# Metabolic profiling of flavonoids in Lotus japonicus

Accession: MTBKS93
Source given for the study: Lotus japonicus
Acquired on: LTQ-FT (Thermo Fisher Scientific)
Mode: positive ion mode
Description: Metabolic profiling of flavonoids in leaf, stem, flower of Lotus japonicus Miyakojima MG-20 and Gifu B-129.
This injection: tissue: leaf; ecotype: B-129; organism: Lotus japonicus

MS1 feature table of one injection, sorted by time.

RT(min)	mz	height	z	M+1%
43.67	447.223	1.7e5	1	29
43.67	376.038	1.5e5	1	19
43.67	285.170	1.0e5	1	12
43.67	951.441	7.9e4	1	47
43.67	465.233	7.8e4	1	21
43.67	946.486	4.2e4	1	40
43.67	484.207	3.4e4	-	-
43.67	1123.606	3.2e4	-	-
43.71	967.406	6.1e4	1	43
43.76	249.206	5.9e4	1	19
43.76	235.180	4.2e4	-	-
43.76	1121.575	4.0e4	1	58
43.81	266.233	5.2e4	1	22
44.16	266.233	5.7e4	-	-
44.16	476.250	4.0e4	1	21
44.16	235.180	4.0e4	-	-
44.28	1207.576	3.5e4	1	68
44.35	1075.346	4.8e4	1	61
44.47	1128.393	6.7e4	1	54
44.53	1133.349	4.9e4	1	49
44.59	1123.679	1.5e6	-	-
44.59	1125.686	3.9e5	1	26
44.59	1261.586	2.9e5	1	66
44.59	561.840	1.5e5	1	24
44.59	631.296	8.2e4	2	73
44.59	271.188	7.2e4	-	-
44.59	561.832	7.0e4	-	-
44.59	445.142	3.2e4	-	-
44.67	223.075	6.3e4	-	-
44.67	953.475	5.6e4	1	61
44.67	1283.569	5.0e4	1	70
44.78	374.557	3.3e4	3	60
44.85	1124.682	1.0e6	-	-
44.85	1123.637	2.3e5	1	65
44.85	562.342	1.0e5	-	-
44.85	562.334	4.9e4	2	37
44.91	482.260	4.5e4	-	-
45.03	1251.639	4.4e4	-	-
45.36	235.181	4.2e4	1	17
45.48	408.223	4.9e4	1	14
45.48	413.179	3.2e4	-	-
45.73	1251.603	5.8e4	1	56
45.86	811.419	9.2e4	-	-
46.11	249.206	6.3e4	-	-
46.30	266.233	5.8e4	1	18
46.49	271.188	7.8e4	-	-
46.55	380.032	4.8e4	-	-
46.55	235.181	3.9e4	-	-
46.61	651.303	3.5e4	1	41
46.67	866.403	8.4e4	1	39
46.79	271.188	7.1e4	-	-
46.79	562.844	3.4e4	-	-
47.04	235.180	4.1e4	-	-
47.04	550.849	3.6e4	-	-
47.04	1102.659	3.4e4	-	-
47.10	249.206	6.6e4	-	-
47.10	266.233	5.8e4	1	17
47.23	551.352	5.6e4	-	-
47.29	380.032	4.7e4	-	-
47.29	811.920	3.3e4	-	-
47.47	271.188	8.1e4	-	-
47.47	771.402	4.1e4	1	36
47.53	810.917	2.0e5	-	-
47.59	376.038	1.5e5	-	-
47.59	249.206	6.2e4	1	15
47.66	266.233	5.8e4	1	16
47.72	810.416	2.4e5	-	-
48.10	249.206	6.9e4	1	17
48.22	266.233	5.4e4	-	-
48.22	235.181	5.2e4	1	11
48.34	249.207	5.7e4	1	20
48.34	769.386	4.9e4	1	38
49.09	235.181	4.3e4	-	-
49.09	538.193	3.7e4	1	30
49.15	1103.704	9.1e4	-	-
49.15	271.188	8.1e4	-	-
49.21	266.233	5.6e4	-	-
49.21	1101.656	5.0e4	-	-
49.47	376.038	1.6e5	-	-
49.53	1045.523	5.3e4	1	46
49.59	380.032	5.2e4	1	16
49.65	249.206	6.3e4	-	-
49.65	266.233	5.8e4	-	-
49.90	271.188	8.0e4	-	-
49.90	249.206	6.1e4	-	-
49.90	380.032	4.4e4	-	-
50.37	235.180	3.2e4	-	-
50.50	607.265	8.3e4	1	35
51.49	1118.720	1.0e5	-	-
51.55	610.284	1.0e5	1	21
51.74	609.280	3.0e5	-	-
51.74	1119.724	7.4e4	-	-
53.31	842.375	4.0e4	2	76
